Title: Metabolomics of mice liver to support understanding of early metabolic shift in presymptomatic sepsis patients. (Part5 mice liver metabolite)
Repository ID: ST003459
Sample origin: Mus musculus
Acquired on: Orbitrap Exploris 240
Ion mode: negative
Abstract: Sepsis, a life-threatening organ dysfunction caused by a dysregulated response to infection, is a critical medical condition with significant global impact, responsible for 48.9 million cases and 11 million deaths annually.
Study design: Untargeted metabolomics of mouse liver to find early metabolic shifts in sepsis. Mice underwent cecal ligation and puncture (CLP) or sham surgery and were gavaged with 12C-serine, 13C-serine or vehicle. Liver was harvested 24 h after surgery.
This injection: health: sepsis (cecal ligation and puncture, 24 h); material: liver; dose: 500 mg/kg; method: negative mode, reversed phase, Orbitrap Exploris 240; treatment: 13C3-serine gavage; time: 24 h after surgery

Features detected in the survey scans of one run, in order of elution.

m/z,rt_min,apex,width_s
290.063,4.92,1.5e5,2
387.909,4.92,1.2e5,3
389.906,4.92,1.1e5,3
343.036,4.92,9.8e4,3
358.047,4.92,8.2e4,3
387.225,4.92,7.4e4,5
274.141,4.92,7.1e4,3
359.055,4.92,6.5e4,3
355.926,4.93,6.9e4,3
244.130,4.93,5.4e4,3
251.104,4.94,2.0e5,3
302.136,4.94,7.1e4,3
219.077,4.94,7.0e4,3
357.251,4.94,6.5e4,3
396.026,4.94,5.8e4,2
385.997,4.94,5.7e4,2
229.874,4.96,2.4e5,25
197.902,4.96,1.9e5,24
307.856,4.96,1.2e5,25
387.189,4.96,1.0e5,3
167.928,4.96,6.4e4,21
137.899,4.97,2.9e5,24
211.918,4.97,1.3e5,22
123.902,4.97,9.5e4,24
138.907,4.97,8.3e4,25
199.899,4.97,8.1e4,24
223.902,4.97,6.7e4,24
143.935,4.97,6.4e4,25
129.867,4.97,6.2e4,24
180.900,4.98,2.4e5,25
665.344,4.98,2.0e5,2
329.183,4.98,5.5e4,3
453.787,4.98,5.2e4,25
476.094,4.99,2.3e5,3
301.050,4.99,1.2e5,3
382.011,4.99,1.1e5,3
653.156,4.99,8.0e4,3
383.115,4.99,6.9e4,3
258.146,4.99,5.2e4,3
414.034,4.99,5.2e4,3
325.989,5.00,3.7e5,3
102.949,5.00,3.3e5,20
136.910,5.00,2.5e5,25
327.986,5.00,2.2e5,3
338.015,5.00,2.0e5,3
172.868,5.00,1.8e5,25
128.878,5.00,1.7e5,25
300.042,5.00,1.2e5,3
289.105,5.00,1.1e5,3
291.021,5.00,9.5e4,3
290.013,5.00,8.9e4,3
326.997,5.00,8.0e4,3
149.887,5.00,7.8e4,23
153.900,5.00,7.5e4,23
163.929,5.00,5.5e4,24
207.919,5.00,5.4e4,23
286.189,5.01,3.6e5,3
336.859,5.01,2.7e5,25
245.097,5.01,1.3e5,3
248.887,5.01,9.7e4,24
380.082,5.01,9.2e4,3
182.897,5.01,8.4e4,24
92.920,5.01,6.6e4,25
288.157,5.01,5.9e4,4
357.250,5.02,7.0e4,4
480.174,5.04,2.5e5,2
756.486,5.04,1.1e5,3
348.018,5.04,7.4e4,3
429.912,5.04,6.6e4,4
427.915,5.04,6.6e4,4
589.074,5.05,2.8e5,2
649.147,5.05,1.8e5,2
135.032,5.05,1.6e5,3
557.137,5.05,1.6e5,2
335.061,5.05,1.6e5,3
431.063,5.05,1.3e5,3
588.066,5.05,1.2e5,3
326.057,5.05,1.1e5,3
205.035,5.05,9.2e4,3
408.002,5.05,8.3e4,3
598.150,5.05,7.9e4,2
383.043,5.05,7.1e4,3
363.134,5.05,6.6e4,3
274.141,5.05,5.3e4,2
145.051,5.06,3.8e5,3
391.938,5.06,3.7e5,4
411.996,5.06,3.4e5,4
237.092,5.06,1.5e5,2
366.998,5.06,9.5e4,4
512.929,5.06,6.6e4,4
397.031,5.06,5.9e4,3
289.973,5.06,5.8e4,3
459.997,5.07,9.4e4,3
415.231,5.07,8.7e4,4
332.146,5.07,6.6e4,4
272.162,5.08,1.9e5,3
401.967,5.08,1.7e5,5
625.161,5.09,3.7e5,3
421.210,5.09,8.9e4,3
561.217,5.09,5.9e4,3
267.099,5.10,2.9e5,3
220.065,5.10,9.1e4,3
409.221,5.10,8.4e4,2
372.225,5.10,8.2e4,3
345.178,5.10,8.0e4,3
329.183,5.11,2.9e5,3
282.085,5.11,2.2e5,3
348.859,5.11,1.8e5,56
207.837,5.11,1.6e5,14
197.902,5.11,1.5e5,15
324.168,5.11,1.4e5,3
322.003,5.11,1.1e5,2
311.974,5.11,1.1e5,2
511.793,5.11,7.7e4,16
197.808,5.11,6.3e4,12
199.899,5.11,6.0e4,14
133.907,5.11,5.6e4,14
325.990,5.12,2.9e5,3
227.894,5.12,2.8e5,16
432.124,5.12,2.6e5,3
202.072,5.12,2.3e5,3
327.987,5.12,2.0e5,3
330.167,5.12,1.9e5,3
338.015,5.12,1.5e5,3
354.107,5.12,1.4e5,3
332.032,5.12,1.2e5,3
506.274,5.12,1.0e5,3
301.050,5.12,1.0e5,3
300.042,5.12,8.7e4,3
381.127,5.12,8.6e4,3
318.131,5.12,8.5e4,3
290.013,5.12,7.7e4,3
123.902,5.12,7.6e4,16
326.997,5.12,6.8e4,3
288.157,5.12,5.7e4,4
126.881,5.14,2.4e5,5
361.155,5.14,1.5e5,3
428.216,5.14,6.0e4,3
207.919,5.14,5.4e4,15
278.115,5.15,1.9e5,3
237.088,5.15,1.2e5,3
536.113,5.15,1.2e5,3
393.178,5.15,8.1e4,3
294.110,5.16,1.8e5,3
344.077,5.16,1.8e5,3
205.840,5.16,1.5e5,14
316.152,5.16,1.1e5,3
258.916,5.16,7.2e4,15
359.194,5.16,5.9e4,3
376.067,5.16,5.5e4,3
248.904,5.16,5.4e4,15
221.843,5.17,1.3e5,15
255.822,5.17,7.6e4,15
330.131,5.17,6.1e4,3
138.056,5.18,3.4e5,3
343.199,5.18,2.3e5,3
396.001,5.18,2.2e5,3
385.973,5.18,2.0e5,3
375.944,5.18,1.6e5,3
377.941,5.18,9.2e4,3
326.969,5.18,8.0e4,3
316.940,5.18,7.7e4,3
306.911,5.18,7.7e4,3
365.071,5.18,5.7e4,3
308.908,5.18,5.3e4,3
593.769,5.19,1.8e5,3
485.285,5.19,1.5e5,3
383.071,5.19,7.6e4,4
210.950,5.19,5.3e4,56
102.949,5.20,3.4e5,9
126.881,5.20,2.6e5,10
357.226,5.20,2.1e5,3
155.874,5.20,2.1e5,15
157.872,5.20,1.4e5,15
346.162,5.20,1.1e5,3
373.173,5.20,1.1e5,3
248.887,5.20,9.0e4,15
385.257,5.20,6.2e4,3
210.885,5.20,5.5e4,14
308.864,5.20,5.5e4,15
170.871,5.21,2.3e5,15
239.903,5.21,1.7e5,16
172.868,5.21,1.4e5,15
386.205,5.21,1.2e5,3
326.830,5.21,1.2e5,15
238.858,5.21,1.1e5,15
153.900,5.21,7.2e4,15
163.847,5.21,7.1e4,14
149.887,5.21,6.6e4,15
320.129,5.21,6.1e4,3
308.125,5.23,3.0e5,3
128.878,5.23,1.6e5,16
257.914,5.23,8.4e4,16
402.113,5.23,7.8e4,3
329.220,5.23,7.8e4,3
92.920,5.23,6.4e4,15
163.929,5.23,5.8e4,15
302.136,5.23,5.2e4,5
322.003,5.24,3.5e5,3
137.899,5.24,2.6e5,16
